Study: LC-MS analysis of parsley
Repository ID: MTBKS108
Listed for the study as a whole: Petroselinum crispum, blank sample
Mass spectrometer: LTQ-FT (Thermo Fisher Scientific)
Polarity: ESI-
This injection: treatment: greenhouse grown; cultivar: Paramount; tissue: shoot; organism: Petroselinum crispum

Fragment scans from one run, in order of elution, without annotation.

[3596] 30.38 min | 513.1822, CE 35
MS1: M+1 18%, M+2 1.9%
strong (>30%): 292.150 351.156 352.184
medium (5-30%): 189.120 190.161 260.977 291.103
weak (<5%): 262.075 496.252

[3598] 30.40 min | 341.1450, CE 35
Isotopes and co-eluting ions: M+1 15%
strong (>30%): 179.015 237.023 295.115
medium (5-30%): 160.950 323.121
weak (<5%): 118.982 142.971

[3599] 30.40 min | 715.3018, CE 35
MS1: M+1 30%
strong (>30%): 351.188 355.177 405.032 507.464 671.068 697.253
medium (5-30%): 223.224 270.996 325.026 360.027 373.153 381.170 527.764 534.134 535.183 538.359 557.376 568.174 569.050 571.289 580.056 591.315 593.122 595.156 605.419 625.362 661.200 669.496

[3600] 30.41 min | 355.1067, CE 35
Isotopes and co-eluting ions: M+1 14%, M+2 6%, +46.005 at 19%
strong (>30%): 267.146
medium (5-30%): 160.971 175.020 193.083 233.132 249.014 337.212
weak (<5%): 112.904

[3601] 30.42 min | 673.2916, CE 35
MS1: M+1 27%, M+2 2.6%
strong (>30%): 309.129

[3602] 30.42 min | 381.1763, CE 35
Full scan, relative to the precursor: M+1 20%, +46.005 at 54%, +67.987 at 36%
strong (>30%): 249.082 335.278 363.246
medium (5-30%): 130.879 144.994 205.034 218.921 241.094 261.221 290.776 345.012
weak (<5%): 123.091 231.066

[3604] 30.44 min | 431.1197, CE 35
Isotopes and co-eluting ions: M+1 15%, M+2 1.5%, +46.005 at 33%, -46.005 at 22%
strong (>30%): 137.053
medium (5-30%): 179.059 293.103 299.090 311.079
weak (<5%): 191.043 385.093

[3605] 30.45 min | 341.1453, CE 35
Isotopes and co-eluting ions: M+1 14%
strong (>30%): 178.967 237.050 295.213
medium (5-30%): 160.996 323.140

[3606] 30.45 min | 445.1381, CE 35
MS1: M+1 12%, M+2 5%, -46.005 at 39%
strong (>30%): 399.190
medium (5-30%): 381.387 401.114

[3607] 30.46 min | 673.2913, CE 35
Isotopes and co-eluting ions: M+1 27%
strong (>30%): 309.117

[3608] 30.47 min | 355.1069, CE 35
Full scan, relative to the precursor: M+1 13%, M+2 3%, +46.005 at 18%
strong (>30%): 233.062 249.047 267.070
medium (5-30%): 161.031 175.080 337.177
weak (<5%): 193.149

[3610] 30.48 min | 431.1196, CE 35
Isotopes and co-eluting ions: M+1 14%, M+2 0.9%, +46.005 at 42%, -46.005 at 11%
strong (>30%): 136.915
medium (5-30%): 178.962 293.145 299.079 385.159

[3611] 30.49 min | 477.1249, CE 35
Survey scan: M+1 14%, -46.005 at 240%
strong (>30%): 176.989 207.133 297.268 314.919 344.956 432.316 433.146 459.133
medium (5-30%): 156.093 162.941 172.935 220.950 223.047 235.125 257.106 333.277 350.207 386.939 393.301 395.267 397.211 431.160 438.792 441.208 441.917 446.184 447.086 463.451

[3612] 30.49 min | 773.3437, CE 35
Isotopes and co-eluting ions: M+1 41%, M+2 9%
strong (>30%): 309.231 431.271
medium (5-30%): 341.250 409.288 427.160 506.057 625.794 687.413 713.300 729.122 729.774 755.369
weak (<5%): 323.125

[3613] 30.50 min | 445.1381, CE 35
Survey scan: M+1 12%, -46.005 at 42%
strong (>30%): 399.173
medium (5-30%): 401.181
weak (<5%): 381.254

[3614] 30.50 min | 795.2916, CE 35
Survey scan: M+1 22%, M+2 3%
strong (>30%): 431.242
medium (5-30%): 428.817 463.158 485.175 617.190 735.856 751.195 777.258
weak (<5%): 270.226 282.274 567.749

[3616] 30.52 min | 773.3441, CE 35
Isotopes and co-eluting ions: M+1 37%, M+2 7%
strong (>30%): 309.212 431.147
medium (5-30%): 341.211 562.942 721.472 729.154 755.173
weak (<5%): 507.105 623.171 642.122 689.158 727.114 728.545

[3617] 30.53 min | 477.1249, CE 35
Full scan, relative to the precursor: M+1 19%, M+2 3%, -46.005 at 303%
strong (>30%): 314.667 330.961 387.102 431.402 432.340 433.123 459.324
medium (5-30%): 163.039 173.097 176.934 179.183 232.294 241.137 268.026 282.205 284.816 293.232 326.271 329.363 337.076 339.248 357.090 385.218 389.262 395.389 444.750 445.657 461.353

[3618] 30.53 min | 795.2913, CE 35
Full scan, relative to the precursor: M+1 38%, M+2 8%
strong (>30%): 431.257
medium (5-30%): 485.302 545.249 777.220
weak (<5%): 363.042 461.470 623.596

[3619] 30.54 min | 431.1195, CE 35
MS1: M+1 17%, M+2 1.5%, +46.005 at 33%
strong (>30%): 136.918 137.977
medium (5-30%): 179.054 293.064 299.051 300.093
weak (<5%): 191.088

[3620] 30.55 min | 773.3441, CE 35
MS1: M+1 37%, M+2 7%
strong (>30%): 431.178 432.212
medium (5-30%): 309.120 309.999 342.166 373.947 384.441 407.771 409.891 427.052 453.970 467.195 485.196 514.344 557.891 591.786 624.088 647.044 658.562 700.461 730.046 738.026 754.451
weak (<5%): 530.628 576.103 737.174

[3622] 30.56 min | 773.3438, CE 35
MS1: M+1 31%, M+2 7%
strong (>30%): 310.205 432.212
medium (5-30%): 279.265 297.223 309.082 390.294 409.233 409.889 424.333 427.429 431.042 455.158 521.121 565.173 638.845 712.237 729.997 756.615
weak (<5%): 346.206 374.054 407.832 469.257 480.488 653.216 686.217 688.314

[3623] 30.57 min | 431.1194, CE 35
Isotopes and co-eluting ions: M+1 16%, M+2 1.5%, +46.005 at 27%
strong (>30%): 136.992
medium (5-30%): 137.972 179.072 293.151 299.066 300.143
weak (<5%): 311.156

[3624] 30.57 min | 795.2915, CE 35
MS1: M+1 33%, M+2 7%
strong (>30%): 431.078 432.215 485.059 486.178 637.232 684.565
medium (5-30%): 223.230 306.361 334.398 335.088 338.321 362.880 364.228 396.458 444.327 476.360 479.472 500.129 536.264 558.443 562.883 569.967 578.221 624.185 710.154 722.942 750.510 752.224

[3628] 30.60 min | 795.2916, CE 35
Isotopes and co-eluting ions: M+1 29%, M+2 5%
strong (>30%): 364.332 401.415 431.252 486.299 515.134 634.304 663.316 752.157 778.108
medium (5-30%): 354.249 385.122 495.778 654.218 665.108 674.436 680.377 698.116 709.818 750.865 766.089 771.973

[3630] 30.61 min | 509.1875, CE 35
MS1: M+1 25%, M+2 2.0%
strong (>30%): 311.010 463.026
medium (5-30%): 149.004 220.816 250.786 293.075 491.142
weak (<5%): 160.978

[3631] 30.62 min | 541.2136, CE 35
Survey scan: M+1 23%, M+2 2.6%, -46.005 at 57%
strong (>30%): 379.148 495.301
medium (5-30%): 199.015 361.157 493.194 523.297

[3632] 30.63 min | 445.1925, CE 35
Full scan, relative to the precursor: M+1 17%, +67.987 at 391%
strong (>30%): 399.268
medium (5-30%): 401.183 427.124
weak (<5%): 381.268

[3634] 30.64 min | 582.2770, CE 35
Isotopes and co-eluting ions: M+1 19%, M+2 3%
strong (>30%): 218.130
weak (<5%): 536.118 564.079

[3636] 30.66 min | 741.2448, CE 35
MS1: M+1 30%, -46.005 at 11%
strong (>30%): 309.183
medium (5-30%): 431.153

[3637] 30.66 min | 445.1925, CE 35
strong (>30%): 399.181
weak (<5%): 401.303

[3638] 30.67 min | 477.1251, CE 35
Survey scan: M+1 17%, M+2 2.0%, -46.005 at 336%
strong (>30%): 387.148 394.310 432.157 433.173 435.208 460.163
medium (5-30%): 261.227 309.952 322.133 327.160 336.985 344.296 345.922 350.253 357.933 359.133 366.098 368.245 376.207 388.075 405.229 406.089 412.316 434.057 441.431 442.248
weak (<5%): 197.009 386.088

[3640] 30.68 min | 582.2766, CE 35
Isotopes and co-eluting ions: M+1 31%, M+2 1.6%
strong (>30%): 218.030

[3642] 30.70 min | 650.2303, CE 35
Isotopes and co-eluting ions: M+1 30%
strong (>30%): 431.164
medium (5-30%): 218.154

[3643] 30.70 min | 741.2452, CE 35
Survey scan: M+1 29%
strong (>30%): 309.102
medium (5-30%): 431.281

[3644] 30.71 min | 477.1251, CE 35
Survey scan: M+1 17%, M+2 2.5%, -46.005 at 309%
strong (>30%): 394.128 412.195 432.164 433.155 435.347 459.976
medium (5-30%): 251.084 281.182 286.204 291.221 313.333 337.135 344.127 354.076 355.090 366.035 377.022 384.238 387.162 391.010 416.133 417.285 434.153
weak (<5%): 293.099 306.247 323.947 405.172 441.801

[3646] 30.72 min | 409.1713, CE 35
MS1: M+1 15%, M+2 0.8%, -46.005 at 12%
strong (>30%): 363.131

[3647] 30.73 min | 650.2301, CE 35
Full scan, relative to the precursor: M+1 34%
strong (>30%): 431.192
medium (5-30%): 218.142

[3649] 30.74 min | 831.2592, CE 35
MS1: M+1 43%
strong (>30%): 338.328 395.663 399.073 431.073 485.268 595.083 669.146 692.874 743.070 782.501 796.939 813.495
medium (5-30%): 467.278 484.074 537.059 613.194 701.078 740.870 744.286 786.071

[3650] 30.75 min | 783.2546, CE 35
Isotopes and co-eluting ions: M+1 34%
strong (>30%): 351.142
medium (5-30%): 274.715 289.027 343.144 379.070 382.046 432.151 451.086 452.083 475.800 478.223 480.043 484.784 532.230 563.571 620.854 639.238 649.261 661.382 697.276 703.015 724.156 736.992 738.358 739.269 752.433 753.411 764.266

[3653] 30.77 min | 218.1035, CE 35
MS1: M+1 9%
strong (>30%): 87.924
medium (5-30%): 146.038

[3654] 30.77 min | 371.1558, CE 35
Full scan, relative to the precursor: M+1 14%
strong (>30%): 191.839 225.124 265.312 279.820 288.210 299.191 308.373 311.122 325.047 341.055
medium (5-30%): 153.090 247.126 309.157 353.121

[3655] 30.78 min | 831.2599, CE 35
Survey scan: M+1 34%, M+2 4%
strong (>30%): 431.228 629.576 805.473 812.752 813.447
medium (5-30%): 334.161 425.671 483.221 484.153 520.174 525.580 619.168 669.382 678.380 702.167 770.981 785.627 787.631 815.718

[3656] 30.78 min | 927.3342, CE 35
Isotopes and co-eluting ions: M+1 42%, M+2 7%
strong (>30%): 431.146
medium (5-30%): 312.253 432.887 472.051 495.079 495.696 518.331 609.349 837.220 883.254

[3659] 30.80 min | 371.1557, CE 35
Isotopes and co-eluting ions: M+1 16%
strong (>30%): 207.028 208.923 225.008 260.252 264.875
medium (5-30%): 153.061 197.209 199.972 219.035 227.240 234.988 241.156 251.037 307.191 356.285

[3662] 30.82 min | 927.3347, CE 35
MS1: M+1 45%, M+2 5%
strong (>30%): 431.224
medium (5-30%): 487.243 495.333 589.053 607.209 765.206 883.799 909.005
weak (<5%): 798.816

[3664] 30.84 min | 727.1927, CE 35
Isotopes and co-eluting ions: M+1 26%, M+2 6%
strong (>30%): 709.108
medium (5-30%): 387.147 405.056 623.200
weak (<5%): 303.137 321.116

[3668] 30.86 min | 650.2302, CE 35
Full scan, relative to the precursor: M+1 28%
strong (>30%): 431.136 432.230
medium (5-30%): 218.215 219.210

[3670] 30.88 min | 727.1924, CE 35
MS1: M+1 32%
strong (>30%): 709.128
medium (5-30%): 321.154 387.052 405.083 623.227

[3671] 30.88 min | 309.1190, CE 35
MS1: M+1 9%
strong (>30%): 100.992 113.005 118.982 143.026 146.981 178.851
medium (5-30%): 88.974 124.956 130.992 149.008 160.936 181.164 262.997

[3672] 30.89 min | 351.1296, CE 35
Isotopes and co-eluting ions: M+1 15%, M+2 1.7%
strong (>30%): 189.104 261.065 291.090
medium (5-30%): 231.090 335.832
weak (<5%): 127.064
